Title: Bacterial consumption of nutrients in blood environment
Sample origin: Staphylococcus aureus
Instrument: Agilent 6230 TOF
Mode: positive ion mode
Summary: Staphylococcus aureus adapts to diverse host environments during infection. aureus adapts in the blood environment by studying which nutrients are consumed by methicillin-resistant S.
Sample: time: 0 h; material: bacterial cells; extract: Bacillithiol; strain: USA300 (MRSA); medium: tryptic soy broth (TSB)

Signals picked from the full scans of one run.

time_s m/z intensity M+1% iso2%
255 431.106 1.5e4 - -
256 620.410 1.5e4 45 -
256 280.164 1.3e4 - -
256 434.312 7.6e3 - -
257 393.252 2.0e4 - -
257 349.164 1.7e4 - -
257 431.101 1.6e4 - -
257 158.103 1.1e4 - -
257 155.116 7.4e3 - -
258 252.115 3.1e4 - -
258 394.250 1.8e4 - -
258 400.312 1.6e4 - -
258 424.358 1.3e4 - -
258 369.264 1.3e4 - -
258 371.277 9.6e3 - -
258 582.467 9.5e3 - -
258 430.325 8.5e3 - -
258 260.167 8.1e3 - -
259 422.231 1.7e4 44 -
259 559.371 1.0e4 - -
259 459.354 1.0e4 - -
259 90.059 7.6e3 - -
259 361.233 7.1e3 - -
260 165.120 9.1e3 - -
260 227.179 8.6e3 - -
262 422.237 1.8e4 - -
262 881.278 1.5e4 - -
262 458.377 1.3e4 - -
262 466.333 9.1e3 - -
262 451.311 8.0e3 - -
262 154.124 7.6e3 - -
263 441.250 8.4e3 - -
263 611.630 8.3e3 - -
263 169.107 7.5e3 - -
265 527.165 1.6e4 - -
265 90.089 1.6e4 - -
265 397.228 1.0e4 - -
265 763.524 9.4e3 - -
265 259.184 7.6e3 - -
266 568.462 1.5e4 - -
266 457.436 1.2e4 - -
266 522.211 9.7e3 - -
266 755.562 8.2e3 - -
267 657.325 8.2e3 - -
268 356.291 9.8e3 - -
268 260.162 7.7e3 - -
268 300.281 7.3e3 - -
269 759.516 3.6e4 51 -
269 554.431 1.5e4 - -
269 339.209 1.4e4 - -
269 107.047 8.4e3 - -
269 329.292 7.9e3 - -
269 525.291 7.6e3 - -
270 540.433 2.9e4 39 -
270 472.333 7.9e3 - -
270 382.365 7.5e3 - -
271 305.169 2.3e4 - -
271 90.058 8.5e3 - -
271 57.025 8.3e3 - -
272 334.242 1.5e4 - -
272 469.427 8.3e3 - -
272 318.227 8.0e3 - -
272 635.344 7.8e3 - -
273 165.116 1.1e4 - -
273 342.325 1.1e4 - -
273 263.183 8.5e3 - -
273 636.417 7.1e3 - -
274 162.145 1.9e4 - -
274 470.375 9.9e3 - -
274 222.124 8.8e3 - -
275 393.250 2.1e4 - -
275 286.274 1.2e4 - -
275 308.140 8.8e3 - -
275 582.459 8.7e3 - -
275 78.025 7.3e3 - -
276 251.107 1.3e4 - -
276 459.362 1.2e4 - -
276 371.282 9.5e3 - -
276 99.003 8.5e3 - -
276 182.052 7.5e3 - -
276 353.991 7.4e3 - -
277 881.330 1.5e4 - -
277 538.536 1.3e4 - -
277 235.146 1.3e4 - -
277 560.500 1.1e4 - -
277 422.295 8.3e3 - -
277 452.382 7.7e3 - -
277 750.302 7.5e3 - -
278 296.142 2.2e4 - -
278 174.149 1.1e4 - -
278 515.415 9.9e3 - -
278 425.214 8.8e3 - -
278 381.208 8.3e3 - -
278 445.356 7.4e3 - -
278 157.131 7.3e3 - -
279 349.170 1.8e4 - -
279 527.421 8.4e3 - -
279 189.206 7.4e3 - -
280 87.088 2.5e4 - -
280 413.305 1.5e4 - -
280 369.264 1.5e4 - -
280 319.242 1.2e4 - -
280 539.383 1.2e4 - -
280 424.356 1.1e4 - -
280 149.123 1.1e4 - -
280 230.178 9.4e3 - -
280 264.197 9.0e3 - -
280 565.363 7.2e3 - -
281 330.064 2.8e4 - -
281 138.044 2.6e4 - -
282 146.981 3.0e4 - -
282 166.101 1.4e4 - -
282 138.088 1.1e4 - -
282 284.305 8.8e3 - -
282 612.488 7.9e3 - -
282 127.557 7.6e3 - -
283 220.087 3.6e4 - -
283 99.091 2.9e4 - -
283 408.331 1.2e4 - -
284 130.082 2.0e4 - -
284 422.236 1.8e4 - -
284 136.114 1.4e4 - -
284 295.209 1.2e4 - -
284 270.319 1.1e4 - -
284 280.187 9.4e3 - -
284 740.418 7.7e3 - -
284 312.229 7.4e3 - -
285 164.091 1.8e4 - -
285 151.101 1.2e4 - -
285 738.544 8.6e3 - -
286 323.161 1.3e4 - -
286 424.367 1.2e4 - -
286 925.398 9.8e3 - -
286 381.209 7.9e3 - -
286 230.174 7.7e3 - -
286 430.318 7.4e3 - -
286 314.291 7.2e3 - -
287 584.467 1.3e4 - -
287 393.217 8.5e3 - -
287 644.548 7.8e3 - -
288 478.320 2.4e4 48 -
288 174.088 1.1e4 - -
288 212.148 8.8e3 - -
288 216.182 7.2e3 - -
289 136.066 1.3e4 - -
289 339.202 1.2e4 - -
289 210.119 9.1e3 - -
289 263.178 8.4e3 - -
290 81.987 1.1e4 - -
290 488.364 8.9e3 - -
290 451.286 7.7e3 - -
291 241.225 1.6e4 - -
291 369.247 1.5e4 - -
291 184.113 1.5e4 - -
291 295.204 1.0e4 - -
291 318.231 8.8e3 - -
291 298.350 8.6e3 - -
291 329.292 8.0e3 - -
291 542.232 7.3e3 - -
292 311.168 7.5e3 - -
292 464.356 7.0e3 - -
293 560.510 1.2e4 - -
293 281.173 7.5e3 - -
293 284.138 7.4e3 - -
293 381.204 7.3e3 - -
293 244.194 7.1e3 - -
294 881.333 1.6e4 - -
294 280.144 1.2e4 - -
294 121.974 1.0e4 - -
294 151.096 9.1e3 - -
294 230.177 8.7e3 - -
294 224.189 7.1e3 - -
295 205.091 1.1e4 - -
295 223.992 8.4e3 - -
296 186.110 1.4e4 - -
297 218.147 1.2e4 - -
297 490.232 1.1e4 - -
297 235.143 1.1e4 - -
297 391.285 8.9e3 - -
297 135.110 8.7e3 - -
297 221.129 8.1e3 - -
297 264.196 8.1e3 - -
298 560.515 1.3e4 - -
298 554.393 7.8e3 - -
299 78.090 3.1e4 - -
299 400.312 1.6e4 - -
299 424.358 1.3e4 - -
299 280.186 9.7e3 - -
299 286.270 9.5e3 - -
299 542.223 8.6e3 - -
299 365.187 8.4e3 - -
299 644.541 7.8e3 - -
299 419.043 7.4e3 - -
299 484.156 7.1e3 - -
300 130.081 1.5e4 - -
300 546.391 7.4e3 - -
300 210.178 7.1e3 - -
301 162.144 1.1e4 - -
301 163.002 9.8e3 - -
302 185.160 1.7e4 - -
